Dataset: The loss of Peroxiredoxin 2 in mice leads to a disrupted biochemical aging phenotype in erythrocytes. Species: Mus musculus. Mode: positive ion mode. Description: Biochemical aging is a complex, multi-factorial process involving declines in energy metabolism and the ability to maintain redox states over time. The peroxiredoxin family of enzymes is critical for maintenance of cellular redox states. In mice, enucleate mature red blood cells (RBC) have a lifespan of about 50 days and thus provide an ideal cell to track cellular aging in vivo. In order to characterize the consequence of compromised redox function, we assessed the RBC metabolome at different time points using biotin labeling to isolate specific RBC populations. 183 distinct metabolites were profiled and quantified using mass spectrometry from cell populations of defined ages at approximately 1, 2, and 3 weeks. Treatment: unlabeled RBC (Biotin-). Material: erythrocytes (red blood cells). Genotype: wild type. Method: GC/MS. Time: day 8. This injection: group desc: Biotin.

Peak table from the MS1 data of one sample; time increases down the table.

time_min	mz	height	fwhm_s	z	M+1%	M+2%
6.91	305.2	7.2e4	1	-	-	-
6.91	56.1	7.1e4	1	-	-	-
6.91	213.3	6.3e4	2	-	-	-
6.91	240.0	2.5e5	1	-	-	-
6.91	255.2	2.4e5	1	-	-	-
6.91	239.5	1.7e5	1	-	-	-
6.91	98.5	1.4e5	2	-	-	-
6.91	88.1	8.4e4	1	-	-	-
6.91	145.0	8.2e4	2	-	-	-
6.91	211.2	7.2e4	1	-	-	-
6.91	85.8	6.9e4	2	-	-	-
6.91	226.1	6.8e4	1	-	-	-
6.91	129.3	6.4e4	2	-	-	-
6.92	258.2	9.2e4	1	-	-	-
6.92	167.1	9.2e4	1	-	-	-
6.92	182.1	7.9e4	1	-	-	-
6.92	85.0	7.8e4	1	-	-	-
6.92	112.2	6.3e4	1	-	-	-
6.92	96.1	7.7e4	2	-	-	-
6.93	66.1	7.9e4	2	-	-	-
6.94	78.0	6.6e4	1	-	-	-
6.95	222.2	6.8e4	1	-	-	-
6.95	221.2	1.5e5	1	-	-	-
6.95	191.2	1.2e5	2	-	-	-
6.96	192.2	8.9e4	5	-	-	-
6.96	205.8	6.5e4	2	-	-	-
6.96	147.3	2.7e5	2	-	-	-
6.97	96.0	7.4e4	2	-	-	-
6.97	188.3	6.8e4	2	-	-	-
6.99	66.1	6.5e4	1	-	-	-
6.99	149.2	6.7e4	2	-	-	-
7.00	206.4	8.7e4	2	-	-	-
7.02	76.0	8.6e4	10	-	-	-
7.02	146.2	8.3e4	2	-	-	-
7.02	69.3	6.6e4	2	-	-	-
7.03	71.2	8.0e4	2	-	-	-
7.03	125.9	1.8e5	2	1	8	-
7.03	172.2	1.5e5	1	-	-	-
7.03	100.1	1.3e5	1	-	-	-
7.03	98.1	1.1e5	1	-	-	-
7.03	126.3	1.0e5	2	1	13	-
7.03	217.2	6.5e4	2	-	-	-
7.04	58.1	1.5e5	1	-	-	-
7.04	117.1	1.3e5	2	-	-	-
7.04	115.0	1.3e5	2	-	-	-
7.04	59.1	8.8e4	2	-	-	-
7.04	191.8	6.9e4	1	-	-	-
7.04	131.0	7.2e4	2	-	-	-
7.06	146.6	1.4e5	2	-	-	-
7.06	299.2	9.4e4	5	1	27	23
7.06	191.0	9.5e4	4	-	-	-
7.09	131.1	8.6e4	1	-	-	-
7.09	120.1	7.7e4	2	-	-	-
7.09	96.2	1.8e5	1	-	-	-
7.09	56.1	1.8e5	2	-	-	-
7.09	95.6	1.2e5	1	-	-	-
7.09	111.3	9.3e4	2	-	-	-
7.09	149.1	8.3e4	5	-	-	-
7.10	290.2	7.2e4	1	-	-	-
7.10	115.2	6.9e4	1	-	-	-
7.10	220.2	2.7e5	1	-	-	-
7.10	101.2	2.5e5	1	-	-	-
7.10	128.1	1.4e5	1	-	-	-
7.10	148.0	1.4e5	3	-	-	-
7.10	132.3	1.3e5	1	-	-	-
7.10	133.1	1.2e5	2	-	-	-
7.10	131.2	1.0e5	1	-	-	-
7.10	188.3	9.4e4	1	-	-	-
7.10	71.4	9.1e4	1	-	-	-
7.10	130.3	6.6e4	2	-	-	-
7.11	100.2	1.9e5	1	-	-	-
7.11	116.3	1.6e5	1	-	-	-
7.11	59.2	1.4e5	1	-	-	-
7.11	57.1	1.3e5	1	-	-	-
7.11	293.3	1.3e5	1	1	24	-
7.11	217.6	1.2e5	2	-	-	-
7.11	202.1	1.1e5	2	-	-	-
7.11	128.9	9.0e4	1	-	-	-
7.11	222.1	8.8e4	1	-	-	-
7.11	203.2	8.7e4	1	-	-	-
7.11	193.1	7.6e4	3	-	-	-
7.11	216.1	6.8e4	1	-	-	-
7.11	58.1	6.5e4	3	-	-	-
7.11	187.7	6.3e4	2	-	-	-
7.11	221.2	1.7e5	2	-	-	-
7.11	146.3	1.0e5	2	-	-	-
7.14	299.2	9.0e4	2	-	-	-
7.16	77.9	6.2e4	3	-	-	-
7.17	72.6	2.9e5	2	-	-	-
7.17	74.1	1.0e5	1	-	-	-
7.19	133.1	7.9e4	3	-	-	-
7.19	71.7	7.6e4	1	-	-	-
7.20	281.2	1.0e5	4	-	-	-
7.21	68.7	8.4e4	1	-	-	-
7.21	66.1	6.6e4	1	-	-	-
7.22	76.1	6.7e4	11	-	-	-
7.22	132.7	6.5e4	2	-	-	-
7.29	206.5	1.7e5	3	-	-	-
7.29	68.8	7.8e4	2	-	-	-
7.31	72.3	1.2e5	2	-	-	-
7.31	149.1	6.8e4	4	-	-	-
7.32	114.0	1.0e5	1	-	-	-
7.32	206.2	1.0e5	1	-	-	-
7.32	58.2	6.4e4	2	-	-	-
7.32	67.1	6.3e4	2	-	-	-
7.33	269.3	9.4e4	1	-	-	-
7.33	255.2	7.2e4	1	1	24	-
7.35	74.3	8.1e4	3	-	-	-
7.35	149.1	7.6e4	4	-	-	-
7.36	221.3	6.6e4	1	-	-	-
7.38	244.2	2.9e5	1	-	-	-
7.38	245.3	1.0e5	1	-	-	-
7.38	133.1	1.0e5	1	-	-	-
7.39	243.2	1.0e5	1	-	-	-
7.40	120.1	9.0e4	2	-	-	-
7.40	193.1	6.4e4	2	-	-	-
7.40	68.4	6.4e4	2	-	-	-
7.40	96.1	1.6e5	1	-	-	-
7.40	55.2	1.3e5	1	-	-	-
7.40	68.1	1.1e5	2	-	-	-
7.40	74.1	1.1e5	4	-	-	-
7.40	82.3	8.9e4	1	-	-	-
7.40	70.1	8.9e4	1	-	-	-
7.40	81.7	7.4e4	2	-	-	-
7.41	56.1	1.5e5	1	-	-	-
7.41	110.2	8.6e4	2	-	-	-
7.41	97.2	7.3e4	1	-	-	-
7.41	67.1	7.2e4	1	-	-	-
7.42	281.1	1.1e5	1	-	-	-
7.42	188.2	7.5e4	1	-	-	-
7.45	206.3	1.2e5	1	-	-	-
7.46	72.0	1.2e5	6	-	-	-
7.46	69.0	1.4e5	2	-	-	-
7.48	209.2	1.4e5	1	-	-	-
7.49	72.5	2.1e5	3	-	-	-
7.50	76.1	8.6e4	11	-	-	-
7.51	148.2	1.1e5	3	-	-	-
7.52	96.2	9.3e4	2	-	-	-
7.52	114.6	7.8e4	2	-	-	-
7.52	59.0	6.9e4	2	-	-	-
7.53	149.1	7.6e4	2	-	-	-
7.53	74.1	8.3e4	11	-	-	-
7.53	133.1	7.7e4	1	-	-	-
7.53	191.1	1.1e5	1	-	-	-
7.55	76.4	1.1e5	1	-	-	-
7.56	299.2	6.6e4	2	-	-	-
7.58	206.7	2.3e5	4	-	-	-
7.60	95.7	6.6e4	3	-	-	-
7.62	206.1	8.9e4	8	-	-	-
7.65	252.1	2.1e5	1	-	-	-
7.65	209.2	1.2e5	2	1	23	-
7.65	211.0	6.8e4	1	1	15	-
7.66	146.0	1.0e5	2	-	-	-
7.66	189.1	7.4e4	3	-	-	-
7.67	229.1	3.0e5	1	-	-	-
7.67	188.2	1.3e5	1	-	-	-
7.67	114.5	6.8e4	2	-	-	-
7.67	66.1	6.4e4	2	-	-	-
7.67	149.1	9.6e4	2	-	-	-
7.68	162.8	1.6e5	2	-	-	-
7.68	192.2	7.5e4	2	-	-	-
7.69	163.1	1.4e5	2	-	-	-
7.69	191.0	7.8e4	6	-	-	-
7.69	55.0	7.1e4	1	-	-	-
7.70	76.2	8.8e4	4	-	-	-
7.70	96.3	7.5e4	3	-	-	-
7.70	221.2	7.7e4	1	-	-	-
7.70	75.9	7.7e4	6	-	-	-
7.70	282.1	6.5e4	2	-	-	-
7.72	208.2	8.8e4	2	-	-	-
7.74	206.5	1.2e5	2	-	-	-
7.74	146.4	8.2e4	3	-	-	-
7.74	58.1	1.8e5	1	-	-	-
7.75	70.2	7.4e4	2	-	-	-
7.75	282.1	8.3e4	1	-	-	-
7.75	281.2	2.4e5	2	-	-	-
7.75	327.1	7.7e4	2	1	32	-
7.77	206.1	8.9e4	2	-	-	-
7.77	95.9	9.5e4	2	-	-	-
7.77	209.0	6.9e4	1	-	-	-
7.77	77.9	6.7e4	2	-	-	-
7.79	206.5	1.6e5	2	-	-	-
7.80	209.2	1.3e5	1	-	-	-
7.80	299.0	8.1e4	1	-	-	-
7.80	266.3	9.1e4	1	-	-	-
7.81	150.3	2.5e5	1	-	-	-
7.81	74.1	2.4e5	2	-	-	-
7.81	265.3	2.0e5	1	-	-	-
7.81	145.8	1.3e5	1	-	-	-
7.81	131.1	1.0e5	1	-	-	-
7.81	59.1	7.7e4	3	-	-	-
7.81	118.1	6.6e4	2	-	-	-
7.81	145.3	6.3e4	2	-	-	-
7.81	66.1	6.2e4	2	-	-	-
7.82	130.2	6.6e4	1	-	-	-
7.82	264.9	7.7e4	2	-	-	-
7.82	188.1	7.5e4	2	-	-	-
7.82	280.6	2.3e5	1	-	-	-
7.82	208.1	1.7e5	2	-	-	-
7.82	55.2	1.6e5	2	-	-	-
7.82	285.1	1.0e5	1	-	-	-
7.82	115.1	9.7e4	1	-	-	-
7.82	120.0	7.4e4	1	-	-	-
7.82	51.0	7.3e4	2	-	-	-
7.83	78.1	3.1e5	1	-	-	-
7.83	65.1	3.1e5	2	-	-	-
7.83	133.1	3.1e5	1	-	-	-
7.83	189.5	2.7e5	1	-	-	-
7.83	191.2	2.7e5	2	-	-	-
7.83	104.1	2.3e5	1	-	-	-
7.83	79.1	2.2e5	1	-	-	-
7.83	89.8	2.1e5	2	-	-	-
7.83	103.1	1.7e5	1	-	-	-
7.83	119.1	1.5e5	2	-	-	-
7.83	89.0	1.4e5	1	-	-	-
7.83	69.1	1.3e5	2	-	-	-
7.83	221.3	1.2e5	1	-	-	-
7.83	56.1	1.0e5	2	-	-	-
7.83	134.2	9.0e4	1	-	-	-
7.83	106.2	9.0e4	1	-	-	-
7.83	117.0	8.9e4	2	-	-	-
7.83	353.2	8.5e4	1	-	-	-
7.83	167.9	8.2e4	2	-	-	-
7.83	131.2	7.4e4	1	-	-	-
7.83	116.1	7.4e4	1	-	-	-
7.83	284.2	7.2e4	2	-	-	-
7.83	188.5	6.9e4	1	-	-	-
7.83	132.1	6.6e4	2	-	-	-
7.83	53.2	6.6e4	1	-	-	-
7.83	70.2	8.9e4	2	-	-	-
7.83	132.6	8.6e4	3	-	-	-
7.83	484.3	6.8e4	1	-	-	-
7.85	169.6	7.4e4	2	-	-	-
7.86	171.1	1.0e5	1	1	22	-
7.86	206.0	8.6e4	2	-	-	-
7.87	305.2	1.1e5	1	-	-	-
7.87	119.1	7.2e4	3	-	-	-
7.87	280.7	6.3e4	2	-	-	-
7.88	133.1	2.7e5	1	-	-	-
7.88	101.1	2.4e5	1	-	-	-
7.88	132.6	2.3e5	1	-	-	-
7.88	146.0	2.2e5	1	-	-	-
7.88	232.5	1.9e5	1	-	-	-
7.88	145.2	1.7e5	1	-	-	-
7.88	175.2	1.7e5	2	-	-	-
7.88	59.1	1.4e5	1	-	-	-
7.88	76.0	1.2e5	2	-	-	-
7.88	265.2	1.1e5	1	-	-	-
7.88	335.0	1.0e5	1	-	-	-
7.88	188.2	8.3e4	1	-	-	-
7.88	263.2	7.8e4	1	-	-	-
7.88	177.1	7.6e4	1	-	-	-
7.88	306.3	7.6e4	1	-	-	-
7.88	129.1	6.3e4	1	-	-	-
7.88	133.4	2.2e5	2	-	-	-
7.88	131.0	1.6e5	1	-	-	-
7.88	221.2	1.6e5	1	-	-	-
7.88	174.5	1.3e5	1	-	-	-
7.88	281.2	1.2e5	2	-	-	-
7.88	143.2	1.0e5	1	-	-	-
7.88	71.1	9.1e4	2	-	-	-
7.88	307.2	7.8e4	1	-	-	-
7.88	116.0	6.8e4	1	-	-	-
7.88	264.3	6.6e4	1	-	-	-
7.89	96.1	8.9e4	2	-	-	-
7.89	56.2	7.3e4	1	-	-	-
7.89	179.0	6.9e4	2	-	-	-
7.89	206.5	1.6e5	3	-	-	-
7.90	299.1	6.4e4	1	-	-	-
7.93	191.1	7.8e4	2	-	-	-
7.94	188.3	6.3e4	3	-	-	-
7.95	146.3	7.1e4	1	-	-	-
7.97	281.0	9.3e4	3	-	-	-
7.97	144.2	6.7e4	1	-	-	-
7.97	133.1	6.6e4	2	-	-	-
7.98	206.8	2.5e5	2	-	-	-
7.99	281.3	6.6e4	2	-	-	-
7.99	147.5	9.3e4	1	-	-	-
8.00	132.8	6.2e4	2	-	-	-
8.01	115.1	6.7e4	1	-	-	-
8.01	282.2	6.8e4	1	-	-	-
8.01	243.1	6.5e4	1	-	-	-
8.01	299.2	6.2e4	2	-	-	-
8.02	206.5	1.5e5	2	-	-	-
8.02	93.0	7.1e4	1	-	-	-
8.02	188.3	7.3e4	1	-	-	-
8.06	281.2	1.0e5	4	-	-	-
8.06	188.1	6.2e4	1	-	-	-
8.07	146.1	1.8e5	1	-	-	-
8.07	191.1	1.2e5	2	-	-	-
8.07	192.2	1.1e5	2	-	-	-
8.07	299.2	7.1e4	2	-	-	-
8.07	180.1	2.2e5	1	-	-	-
8.07	148.2	2.0e5	2	-	-	-
8.07	298.1	1.4e5	1	-	-	-
8.07	149.1	1.4e5	1	-	-	-
8.07	193.1	1.3e5	2	-	-	-
8.07	103.1	1.2e5	1	-	-	-
8.07	59.0	1.2e5	2	-	-	-
8.07	133.1	1.2e5	2	-	-	-
8.07	104.2	1.2e5	1	-	-	-
8.07	91.1	9.5e4	1	-	-	-
8.07	179.2	9.5e4	1	-	-	-
8.07	71.2	9.1e4	2	-	-	-
8.07	96.1	9.1e4	2	-	-	-
8.07	199.3	8.9e4	1	-	-	-
8.07	78.1	8.9e4	3	-	-	-
8.07	130.4	7.7e4	2	-	-	-
8.07	132.2	7.3e4	2	-	-	-
8.07	102.1	6.6e4	2	-	-	-
8.07	119.1	6.3e4	1	-	-	-
8.08	208.2	1.9e5	2	-	-	-
8.08	76.1	1.6e5	1	-	-	-
8.08	58.1	1.0e5	2	-	-	-
8.08	209.1	1.1e5	3	-	-	-
8.09	206.5	1.8e5	1	-	-	-
8.09	205.1	6.5e4	3	-	-	-
8.11	292.3	7.1e4	1	-	-	-
8.11	148.1	2.5e5	1	-	-	-
8.11	133.1	2.3e5	1	-	-	-
8.11	146.2	2.0e5	1	-	-	-
8.11	306.1	2.0e5	1	1	20	-
8.11	141.9	1.3e5	1	-	-	-
8.11	189.2	1.2e5	2	-	-	-
8.11	130.1	1.2e5	2	-	-	-
8.11	115.0	7.2e4	4	-	-	-
8.11	244.2	7.2e4	1	-	-	-
8.12	188.3	2.8e5	1	-	-	-
8.12	231.0	2.8e5	1	-	-	-
8.12	219.1	2.7e5	2	-	-	-
8.12	201.8	2.4e5	2	-	-	-
8.12	202.2	2.4e5	1	-	-	-
8.12	116.9	1.8e5	1	-	-	-
8.12	149.1	1.6e5	1	-	-	-
8.12	216.2	1.6e5	1	-	-	-
8.12	132.2	1.4e5	1	-	-	-
8.12	217.1	1.4e5	1	-	-	-
8.12	59.1	1.3e5	1	-	-	-
8.12	70.0	1.2e5	1	-	-	-
8.12	76.0	1.1e5	2	-	-	-
8.12	204.1	9.5e4	1	-	-	-
8.12	131.2	8.9e4	3	-	-	-
8.12	103.0	8.7e4	1	-	-	-
8.12	203.2	8.0e4	1	-	-	-
8.12	172.2	6.7e4	2	-	-	-
8.12	190.2	6.6e4	1	-	-	-
8.12	127.8	8.8e4	2	-	-	-
8.12	99.0	7.5e4	2	-	-	-
8.12	192.1	7.2e4	1	-	-	-
8.12	144.9	6.3e4	2	-	-	-
8.13	176.1	2.4e5	1	1	19	11
8.13	128.2	1.0e5	1	-	-	-
8.13	99.4	7.0e4	2	-	-	-
8.13	281.4	1.1e5	1	-	-	-
8.13	119.1	6.5e4	4	-	-	-
8.14	55.1	7.4e4	2	-	-	-
8.15	154.1	2.2e5	1	-	-	-
8.15	59.1	1.8e5	2	-	-	-
8.15	133.1	1.6e5	2	1	14	-
8.15	149.1	1.4e5	1	-	-	-
8.15	58.1	1.3e5	2	-	-	-
8.15	140.0	1.2e5	2	-	-	-
8.15	67.1	6.9e4	1	-	-	-
8.15	57.0	6.5e4	2	-	-	-
8.15	257.5	1.0e5	2	-	-	-
8.15	83.8	8.7e4	1	-	-	-
8.15	66.0	8.6e4	2	-	-	-
8.15	71.1	7.2e4	2	-	-	-
8.15	85.1	6.7e4	1	-	-	-
8.16	146.2	1.2e5	2	-	-	-
8.16	145.4	8.4e4	3	-	-	-
8.16	153.2	8.2e4	2	-	-	-
8.16	56.2	7.2e4	2	-	-	-
8.16	228.8	6.6e4	2	-	-	-
8.16	228.4	6.6e4	2	-	-	-
8.17	229.5	1.1e5	2	-	-	-
8.17	131.1	6.6e4	1	-	-	-
8.18	281.2	9.4e4	8	-	-	-
8.19	98.1	7.0e4	2	-	-	-
8.20	96.2	9.0e4	1	-	-	-
8.21	206.6	2.4e5	3	-	-	-
8.22	314.1	1.9e5	1	1	32	-
8.22	83.9	8.0e4	1	-	-	-
8.22	171.1	6.6e4	2	-	-	-
8.23	174.1	6.9e4	2	-	-	-
8.23	447.0	6.7e4	1	-	-	-
8.23	84.2	6.4e4	2	-	-	-
8.23	205.4	6.5e4	2	-	-	-
8.24	190.8	6.6e4	2	-	-	-
8.26	206.3	7.5e4	1	-	-	-
8.26	77.1	1.5e5	10	-	-	-
8.26	209.1	6.5e4	4	-	-	-
8.28	220.6	8.0e4	2	-	-	-
8.28	146.0	6.8e4	1	-	-	-
8.29	148.1	1.2e5	1	-	-	-
8.29	221.2	1.0e5	1	1	18	-
8.29	190.7	6.8e4	1	-	-	-
8.29	278.8	6.2e4	1	-	-	-
8.30	263.3	9.4e4	1	-	-	-
8.32	209.1	8.8e4	8	-	-	-
